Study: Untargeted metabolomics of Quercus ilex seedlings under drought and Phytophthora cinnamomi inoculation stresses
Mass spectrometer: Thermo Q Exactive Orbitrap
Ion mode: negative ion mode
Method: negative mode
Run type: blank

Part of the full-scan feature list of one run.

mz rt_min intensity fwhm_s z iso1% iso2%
115.9960 7.53 1.6e5 17 - - -
112.4215 7.55 5.8e5 2 - - -
112.9453 7.58 2.8e5 3 - - -
113.0114 7.58 1.8e5 14 - - -
170.9440 7.59 4.0e5 28 - - -
112.4199 7.59 1.0e6 4 - - -
113.5559 7.59 9.2e5 2 - - -
174.8868 7.59 1.7e5 34 - - -
113.5545 7.61 8.5e5 3 - - -
112.4215 7.61 7.5e5 2 - - -
78.9589 7.62 2.2e6 2 - - -
96.9662 7.62 1.9e5 5 - - -
150.9826 7.62 1.7e5 33 - - -
99.9255 7.63 5.2e5 2 - - -
421.1861 7.63 1.8e5 3 - - -
115.9205 7.63 2.1e6 1 - - -
146.9657 7.64 2.1e5 107 - - -
117.9285 7.64 2.0e6 2 - - -
113.5569 7.64 3.2e5 1 - - -
190.9483 7.64 2.6e5 4 - - -
144.9232 7.65 2.5e6 6 - - -
102.9566 7.65 1.8e6 9 - - -
188.9514 7.66 3.7e5 5 - - -
144.9233 7.66 2.0e6 4 - - -
78.9589 7.67 2.4e6 5 - - -
113.5540 7.67 8.2e5 2 - - -
112.4205 7.67 8.1e5 4 - - -
117.9285 7.67 2.3e6 7 - - -
102.9566 7.67 1.7e6 3 - - -
146.9610 7.67 2.1e5 116 - - -
119.9075 7.68 2.1e5 43 - - -
113.5577 7.68 2.7e5 1 - - -
99.9255 7.70 5.7e5 6 - - -
96.9662 7.70 1.8e5 6 - - -
251.0920 7.72 1.7e5 3 - - -
78.9589 7.72 2.4e6 3 - - -
144.9231 7.72 2.3e6 4 - - -
113.5544 7.73 9.6e5 4 - - -
112.4204 7.73 9.6e5 2 - - -
221.0816 7.74 2.8e5 3 - - -
102.9566 7.74 1.7e6 3 - - -
113.5553 7.77 9.3e5 2 - - -
99.9255 7.77 5.5e5 3 - - -
173.1180 7.77 2.4e5 4 - - -
101.9336 7.78 1.6e6 11 - - -
112.4210 7.78 4.5e5 2 - - -
102.9566 7.79 1.7e6 3 - - -
96.9662 7.79 2.0e5 7 - - -
215.1284 7.80 5.1e5 4 1 19 -
113.5562 7.80 4.0e5 3 - - -
112.4209 7.81 5.1e5 1 - - -
237.1105 7.83 1.5e5 2 - - -
144.9231 7.84 2.4e6 1 - - -
99.9255 7.84 5.8e5 6 - - -
115.9204 7.85 2.4e6 8 - - -
144.9231 7.85 2.4e6 2 - - -
78.9589 7.85 2.2e6 3 - - -
113.0242 7.86 5.0e5 3 - - -
115.9206 7.87 2.2e6 3 - - -
112.9586 7.87 1.7e5 7 - - -
78.9589 7.88 2.2e6 1 - - -
118.0296 7.89 2.2e5 16 - - -
101.9335 7.90 1.6e6 2 - - -
112.4192 7.90 6.4e5 2 - - -
112.4207 7.90 5.3e5 2 - - -
78.9589 7.91 2.3e6 1 - - -
113.5535 7.91 5.6e5 2 - - -
102.9566 7.93 1.5e6 3 - - -
144.9231 7.93 2.5e6 4 - - -
96.9662 7.93 2.1e5 8 - - -
101.9335 7.94 1.6e6 3 - - -
112.4200 7.94 1.1e6 2 - - -
113.5551 7.94 1.1e6 1 - - -
78.9589 7.94 2.2e6 4 - - -
181.0715 7.94 1.6e5 56 - - -
131.0348 7.94 1.6e5 77 - - -
144.9231 7.96 2.3e6 3 - - -
253.1442 8.00 2.6e5 3 - - -
89.0243 8.00 8.3e5 24 - - -
305.0813 8.01 1.1e6 3 1 22 25
193.0866 8.01 9.1e5 3 1 13 -
249.1128 8.01 2.0e5 3 - - -
112.4200 8.02 7.8e5 2 - - -
113.5555 8.02 7.3e5 3 - - -
115.9960 8.04 1.5e5 9 - - -
113.0256 8.05 3.1e5 3 - - -
96.9662 8.05 1.6e5 5 - - -
310.1631 8.05 2.5e5 3 - - -
177.0918 8.05 1.8e5 3 - - -
251.0920 8.05 1.7e5 4 - - -
242.1758 8.06 2.2e6 3 1 14 -
144.9235 8.06 2.1e6 3 - - -
101.9338 8.06 1.5e6 3 - - -
118.9264 8.06 5.8e5 201 - - -
113.5526 8.06 4.5e5 1 - - -
207.1023 8.06 1.8e5 4 - - -
144.9231 8.08 2.6e6 4 - - -
112.4218 8.08 5.7e5 1 - - -
112.4193 8.08 4.7e5 1 - - -
258.9153 8.10 6.8e5 419 - - -
112.4218 8.10 5.7e5 1 - - -
112.4175 8.11 2.4e5 3 - - -
112.9470 8.12 4.5e5 2 - - -
112.4203 8.14 2.7e5 3 - - -
115.9960 8.14 1.8e5 6 - - -
99.9255 8.15 6.1e5 12 - - -
144.9231 8.16 2.6e6 5 - - -
102.9566 8.16 1.5e6 2 - - -
113.5539 8.16 5.9e5 2 - - -
112.4216 8.16 5.7e5 2 - - -
117.9285 8.17 2.1e6 33 - - -
222.9501 8.17 2.3e5 4 - - -
89.0243 8.18 7.3e5 5 - - -
112.9595 8.19 2.1e5 5 - - -
102.9566 8.20 1.7e6 6 - - -
99.9255 8.21 6.6e5 11 - - -
113.5542 8.21 6.0e5 2 - - -
112.4214 8.21 5.7e5 2 - - -
173.1179 8.21 4.9e5 3 - - -
101.9336 8.22 1.8e6 11 - - -
166.9239 8.22 3.1e5 166 - - -
78.9589 8.24 2.2e6 3 - - -
112.9896 8.26 2.5e6 5 - - -
112.4193 8.26 4.4e5 2 - - -
113.0244 8.27 5.2e5 7 - - -
112.4240 8.27 1.5e5 2 - - -
113.5566 8.27 4.8e5 2 - - -
113.5551 8.27 4.3e5 3 - - -
112.4210 8.27 3.9e5 3 - - -
341.1598 8.28 1.6e5 3 - - -
78.9589 8.28 2.1e6 4 - - -
297.1701 8.28 4.4e5 3 - - -
390.8496 8.29 1.5e5 9 - - -
102.9566 8.31 1.7e6 3 - - -
295.1545 8.33 3.0e5 3 - - -
101.9335 8.33 1.8e6 3 - - -
229.1441 8.34 4.0e5 3 - - -
112.9897 8.35 2.6e6 5 - - -
89.0243 8.35 7.6e5 20 - - -
144.9231 8.35 2.8e6 8 - - -
115.9205 8.35 2.4e6 3 - - -
99.9255 8.35 6.2e5 2 - - -
78.9589 8.36 2.2e6 5 - - -
102.9566 8.37 1.7e6 4 - - -
207.1387 8.37 4.5e5 3 - - -
101.9335 8.38 1.8e6 6 - - -
99.9255 8.38 6.2e5 4 - - -
320.8897 8.38 2.5e5 24 - - -
113.5505 8.38 1.8e5 8 - - -
239.0769 8.38 1.6e5 11 - - -
117.9284 8.39 2.2e6 8 - - -
113.5537 8.39 7.1e5 1 - - -
112.4213 8.39 6.9e5 2 - - -
112.4187 8.40 5.0e5 2 - - -
295.1544 8.40 2.1e5 3 - - -
115.9960 8.40 1.5e5 10 - - -
112.4198 8.41 1.0e6 2 - - -
113.5559 8.41 1.0e6 1 - - -
78.9589 8.41 2.1e6 2 - - -
113.5543 8.41 7.8e5 3 - - -
115.9205 8.43 2.6e6 2 - - -
112.9467 8.43 4.6e5 14 - - -
144.9231 8.44 2.8e6 3 - - -
78.9589 8.44 2.1e6 3 - - -
101.9336 8.44 2.0e6 4 - - -
113.5508 8.44 2.2e5 3 - - -
96.9723 8.45 3.7e5 4 - - -
112.9895 8.45 2.7e6 6 - - -
113.5541 8.45 7.7e5 1 - - -
112.4207 8.45 6.9e5 1 - - -
113.0245 8.46 4.8e5 4 - - -
96.9662 8.46 1.9e5 10 - - -
102.9566 8.47 1.6e6 4 - - -
112.9456 8.47 3.7e5 1 - - -
195.1386 8.47 2.2e5 3 - - -
375.1028 8.47 1.9e5 3 - - -
239.1285 8.48 1.7e6 3 1 14 -
307.1158 8.48 3.0e5 3 - - -
78.9589 8.49 2.0e6 1 - - -
99.9255 8.49 7.0e5 2 - - -
113.5540 8.49 6.4e5 2 - - -
78.9589 8.50 1.9e6 2 - - -
96.9735 8.50 1.6e5 2 - - -
101.9336 8.51 1.9e6 3 - - -
112.9470 8.51 3.9e5 2 - - -
248.9719 8.51 3.4e5 226 - - -
113.5550 8.52 7.6e5 2 - - -
112.4203 8.52 7.4e5 3 - - -
112.4180 8.52 4.0e5 4 - - -
113.0242 8.52 4.5e5 3 - - -
334.8690 8.52 1.6e5 77 - - -
255.1056 8.53 8.9e5 3 1 15 -
78.9589 8.53 2.0e6 2 - - -
144.9231 8.54 2.9e6 6 - - -
112.4192 8.54 8.4e5 3 - - -
113.5550 8.54 8.3e5 1 - - -
101.9338 8.55 1.8e6 2 - - -
78.9589 8.55 1.9e6 1 - - -
112.4207 8.55 9.2e5 2 - - -
113.5549 8.55 9.0e5 3 - - -
89.0243 8.55 7.0e5 19 - - -
102.9566 8.58 1.9e6 6 - - -
101.9335 8.59 1.9e6 5 - - -
118.9265 8.60 6.0e5 31 - - -
96.9661 8.60 1.9e5 6 - - -
113.5589 8.60 1.8e5 7 - - -
117.9284 8.61 2.2e6 21 - - -
102.9566 8.61 2.0e6 3 - - -
315.1807 8.61 2.1e5 3 - - -
113.5541 8.62 1.0e6 2 - - -
497.1375 8.63 3.5e5 3 - - -
407.1679 8.63 2.7e5 3 - - -
423.1331 8.63 2.2e5 3 - - -
351.1337 8.63 1.7e5 2 - - -
361.1626 8.63 2.8e6 3 1 21 -
236.1050 8.63 1.1e6 3 1 14 -
221.1542 8.63 9.8e5 3 1 18 -
429.1498 8.63 9.1e5 3 1 23 -
99.9255 8.63 7.6e5 11 - - -
391.1521 8.63 6.1e5 3 1 20 -
220.1461 8.63 4.8e5 3 - - -
413.1339 8.63 3.7e5 3 - - -
329.1517 8.63 1.9e5 2 - - -
481.1213 8.63 1.6e5 2 - - -
491.1203 8.63 1.6e5 3 - - -
565.1243 8.63 1.5e5 3 - - -
113.0244 8.64 5.6e5 2 - - -
78.9589 8.65 2.1e6 5 - - -
102.9566 8.65 1.6e6 1 - - -
113.0112 8.65 2.0e5 11 - - -
112.4203 8.67 1.2e6 2 - - -
113.5549 8.67 1.2e6 3 - - -
112.4225 8.67 3.6e5 3 - - -
78.9589 8.68 2.0e6 2 - - -
98.9389 8.69 6.0e5 77 - - -
101.9335 8.70 2.0e6 3 - - -
102.9566 8.71 1.7e6 2 - - -
309.1700 8.71 3.2e5 3 1 32 -
113.5574 8.72 4.4e5 1 - - -
118.9264 8.73 6.3e5 10 - - -
224.0924 8.73 1.9e5 3 - - -
113.9260 8.74 1.8e5 11 - - -
78.9589 8.75 2.1e6 3 - - -
113.5505 8.75 2.5e5 11 - - -
113.5538 8.76 7.1e5 3 - - -
99.9255 8.76 7.2e5 8 1 15 -
78.9589 8.79 2.0e6 2 - - -
118.9323 8.79 2.4e5 239 - - -
113.5567 8.79 8.5e5 2 - - -
112.4213 8.79 5.0e5 2 - - -
325.2010 8.79 1.6e5 3 - - -
412.9659 8.79 1.6e5 4 - - -
110.9849 8.79 1.5e5 5 - - -
113.5548 8.80 1.1e6 2 - - -
112.4196 8.80 1.1e6 2 - - -
112.9894 8.81 2.8e6 8 - - -
243.1597 8.81 4.7e5 3 - - -
112.9985 8.81 3.5e5 4 - - -
115.9205 8.81 3.0e6 3 - - -
101.9335 8.81 2.1e6 5 - - -
194.0819 8.81 1.9e6 3 1 11 -
308.0745 8.81 5.6e5 3 - - -
187.1337 8.81 3.3e5 3 - - -
117.9284 8.83 2.2e6 4 - - -
78.9589 8.83 2.1e6 3 - - -
426.9668 8.84 2.8e5 3 - - -
119.9074 8.84 2.0e5 17 - - -
102.9566 8.85 1.7e6 4 - - -
101.9335 8.85 1.9e6 1 - - -
180.9218 8.85 1.5e5 39 - - -
78.9589 8.86 2.0e6 2 - - -
89.0243 8.87 6.8e5 6 - - -
113.5536 8.88 7.7e5 3 - - -
78.9589 8.90 1.9e6 3 - - -
285.1256 8.90 2.1e5 3 - - -
112.4203 8.90 9.9e5 1 - - -
99.9255 8.90 7.4e5 6 - - -
337.1085 8.91 1.7e5 3 - - -
78.9589 8.92 2.0e6 2 - - -
112.9896 8.92 2.7e6 7 - - -
368.9757 8.92 6.6e5 3 - - -
412.9658 8.93 1.9e6 3 1 9 -
99.9255 8.93 7.5e5 2 - - -
235.1700 8.93 5.4e5 4 - - -
114.9337 8.94 9.9e5 361 - - -
112.4188 8.94 7.4e5 4 - - -
113.5563 8.94 7.1e5 4 - - -
101.9335 8.95 2.2e6 2 - - -
117.9284 8.95 2.1e6 5 - - -
113.5544 8.95 9.8e5 4 - - -
184.9156 8.95 9.5e5 236 - - -
102.9566 8.95 1.8e6 5 - - -
99.9255 8.96 7.1e5 3 - - -
145.9414 8.97 1.5e5 10 - - -
78.9589 8.98 2.1e6 4 - - -
102.9566 8.98 1.9e6 2 - - -
113.0169 8.98 1.5e5 5 - - -
112.4189 8.98 6.7e5 2 - - -
114.9490 8.98 1.5e5 3 - - -
112.9717 8.99 3.6e5 2 - - -
112.4232 9.00 2.5e5 3 - - -
112.9895 9.01 2.8e6 6 - - -
78.9589 9.01 2.0e6 2 - - -
102.9566 9.01 1.9e6 12 - - -
331.2483 9.01 6.4e5 3 1 21 -
112.4203 9.01 7.5e5 3 - - -
148.9495 9.01 1.5e5 25 - - -
118.9264 9.02 6.0e5 19 - - -
113.0240 9.02 5.2e5 2 - - -
112.9471 9.04 3.6e5 2 - - -
269.1213 9.04 2.3e6 3 1 15 5
113.0249 9.04 4.9e5 1 - - -
337.1086 9.05 2.2e5 3 - - -
112.4207 9.05 6.9e5 5 - - -
113.0238 9.05 3.6e5 4 - - -
113.5545 9.06 1.0e6 1 - - -
112.4198 9.06 9.8e5 1 - - -
145.9305 9.06 5.9e5 20 - - -
78.9589 9.06 1.9e6 3 - - -
112.9894 9.07 2.5e6 4 - - -
113.5534 9.07 7.2e5 2 - - -
112.9460 9.09 3.7e5 6 - - -
99.9256 9.09 7.9e5 8 - - -
112.9892 9.11 2.6e6 9 - - -
78.9589 9.13 1.8e6 3 - - -
246.8860 9.13 2.8e5 172 - - -
439.8876 9.13 2.5e5 135 - - -
96.9726 9.13 1.8e5 2 - - -
101.9335 9.15 2.5e6 3 - - -
78.9589 9.15 1.9e6 2 - - -
113.0246 9.15 4.5e5 4 - - -
112.9895 9.16 2.8e6 8 - - -
100.9369 9.16 1.7e5 29 - - -
112.9463 9.17 3.8e5 4 - - -
78.9589 9.18 2.0e6 2 - - -
113.5544 9.18 6.5e5 3 - - -
283.1368 9.18 3.1e5 4 - - -
102.9566 9.20 1.7e6 3 - - -
112.4191 9.20 1.1e6 2 - - -
257.1756 9.20 1.8e5 3 - - -
117.9285 9.20 2.2e6 112 - - -
269.1308 9.21 3.1e6 3 1 17 -
113.0239 9.21 4.2e5 2 - - -
112.9969 9.21 2.5e5 3 - - -
112.9718 9.21 4.0e5 3 - - -
266.1030 9.21 2.2e5 2 - - -
337.1180 9.21 1.8e5 3 - - -
113.0135 9.21 1.7e5 5 - - -
101.9337 9.22 2.4e6 1 - - -
113.0119 9.22 2.1e5 11 - - -
145.0504 9.22 1.5e5 4 - - -
78.9589 9.22 1.9e6 9 - - -
113.5553 9.24 1.1e6 2 - - -
112.4197 9.24 1.1e6 2 - - -
239.0669 9.25 4.4e5 3 - - -
100.9299 9.26 1.5e5 6 - - -
354.8511 9.27 2.0e5 11 - - -
102.9566 9.27 1.9e6 4 - - -
233.1543 9.28 9.3e5 3 1 20 -
113.5565 9.29 4.5e5 2 - - -
132.9478 9.30 1.6e5 9 - - -
201.1493 9.30 1.5e5 3 - - -
101.9336 9.31 2.6e6 7 - - -
112.4211 9.31 6.7e5 2 - - -
96.9723 9.31 1.8e5 3 - - -
99.9256 9.32 8.7e5 10 - - -
113.5560 9.32 6.1e5 3 - - -
80.9747 9.32 1.6e5 9 - - -
283.1369 9.32 1.3e6 6 1 22 -
343.2117 9.32 1.6e5 2 - - -
351.1239 9.32 1.5e5 4 - - -
113.5549 9.33 9.0e5 2 - - -
112.4195 9.33 9.0e5 2 - - -
146.9233 9.34 4.2e5 66 - - -
89.0243 9.34 6.1e5 8 - - -
112.4226 9.34 3.4e5 2 - - -
248.5811 9.35 2.9e5 14 - - -
78.9589 9.35 1.8e6 1 - - -
387.2858 9.36 4.6e5 3 1 25 -
113.5561 9.37 8.8e5 4 - - -
113.0242 9.38 4.8e5 6 - - -
112.9591 9.38 1.7e5 9 - - -
598.8524 9.38 1.6e5 2 - - -
112.4212 9.39 5.2e5 1 - - -
101.9335 9.40 2.5e6 2 - - -
102.9566 9.40 1.8e6 7 - - -
112.4191 9.40 8.8e5 4 - - -
172.9409 9.40 1.8e5 11 - - -
99.9255 9.42 7.5e5 1 - - -
78.9589 9.43 1.9e6 11 - - -
96.9724 9.44 1.7e5 5 - - -
99.9255 9.44 7.4e5 2 - - -
295.1366 9.46 1.5e5 5 - - -
112.4184 9.46 3.6e5 4 - - -
113.5545 9.47 8.2e5 6 - - -
112.4200 9.47 8.1e5 5 - - -
543.2955 9.48 5.0e5 2 1 31 -
277.1440 9.49 7.5e5 3 1 19 -
367.1906 9.49 5.4e5 3 1 23 -
657.2881 9.49 4.6e5 2 1 48 -
